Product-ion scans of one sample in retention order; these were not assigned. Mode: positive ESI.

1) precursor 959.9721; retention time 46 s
| m/z | rel. int. |
|---|---|
| 463.876 | 11 |
| 494.483 | 2 |
| 499.898 | 3 |
| 755.589 | 12 |
| 808.577 | 13 |
| 818.641 | 12 |
| 831.816 | 13 |
| 833.451 | 9 |
| 919.009 | 14 |
| 933.306 | 6 |
| 944.452 | 5 |
| 946.629 | 7 |
| 959.969 | 100 |

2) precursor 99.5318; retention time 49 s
| m/z | rel. int. |
|---|---|
| 87.506 | 34 |
| 90.525 | 100 |
| 91.192 | 10 |
| 99.532 | 59 |

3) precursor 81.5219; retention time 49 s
| m/z | rel. int. |
|---|---|
| 78.717 | 28 |
| 79.014 | 100 |

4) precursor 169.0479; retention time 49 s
| m/z | rel. int. |
|---|---|
| 108.001 | 22 |
| 114.895 | 19 |
| 116.004 | 28 |
| 129.116 | 5 |
| 142.981 | 27 |
| 144.967 | 17 |
| 149.973 | 17 |
| 158.052 | 28 |
| 169.044 | 100 |

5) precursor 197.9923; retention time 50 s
| m/z | rel. int. |
|---|---|
| 93.071 | 46 |
| 97.116 | 39 |
| 110.011 | 39 |
| 128.955 | 33 |
| 156.962 | 57 |
| 157.956 | 27 |
| 163.964 | 39 |
| 165.094 | 40 |
| 174.972 | 100 |
| 176.971 | 42 |
| 180.941 | 33 |
| 181.115 | 33 |
| 192.973 | 16 |
| 194.984 | 36 |

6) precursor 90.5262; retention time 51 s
| m/z | rel. int. |
|---|---|
| 79.017 | 78 |
| 79.974 | 4 |
| 88.023 | 100 |
| 88.914 | 11 |

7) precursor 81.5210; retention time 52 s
| m/z | rel. int. |
|---|---|
| 79.017 | 100 |

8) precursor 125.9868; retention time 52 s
| m/z | rel. int. |
|---|---|
| 78.994 | 57 |
| 84.959 | 100 |
| 97.993 | 57 |
| 110.038 | 53 |
| 115.042 | 19 |
| 115.981 | 52 |
| 115.998 | 35 |
| 117.041 | 58 |
| 118.003 | 15 |

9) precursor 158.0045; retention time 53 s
| m/z | rel. int. |
|---|---|
| 95.086 | 32 |
| 97.973 | 42 |
| 124.860 | 32 |
| 125.002 | 34 |
| 128.949 | 40 |
| 130.966 | 24 |
| 133.980 | 100 |
| 142.037 | 44 |
| 143.983 | 59 |
| 145.986 | 36 |
| 148.046 | 50 |
| 153.007 | 38 |
| 158.004 | 33 |

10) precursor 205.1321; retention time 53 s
| m/z | rel. int. |
|---|---|
| 96.086 | 38 |
| 101.056 | 35 |
| 132.080 | 41 |
| 146.063 | 29 |
| 163.936 | 25 |
| 181.016 | 27 |
| 182.921 | 24 |
| 182.980 | 33 |
| 184.111 | 17 |
| 185.932 | 35 |
| 187.103 | 31 |
| 188.073 | 100 |
| 189.078 | 44 |
| 193.163 | 38 |
| 205.130 | 33 |

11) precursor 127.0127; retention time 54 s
| m/z | rel. int. |
|---|---|
| 79.991 | 68 |
| 84.961 | 100 |
| 97.040 | 72 |
| 97.990 | 21 |
| 102.988 | 67 |
| 104.022 | 68 |
| 104.910 | 36 |
| 107.025 | 44 |
| 110.009 | 63 |
| 111.050 | 59 |
| 116.024 | 57 |
| 125.004 | 58 |
| 125.031 | 64 |

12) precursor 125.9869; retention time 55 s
| m/z | rel. int. |
|---|---|
| 84.959 | 50 |
| 105.598 | 19 |
| 112.528 | 51 |
| 113.029 | 23 |
| 114.539 | 68 |
| 121.527 | 13 |
| 123.542 | 100 |
| 124.043 | 54 |

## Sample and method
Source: Homo sapiens
Instrument: maXis
Method: C18 reverse phase, ESI positive, maXis
Material: mobile phone surface swab
Extract: ethanol-water (1:1)
Title: Trace detection of skin molecules on objects Volunteers 1-11 MS/MS Data
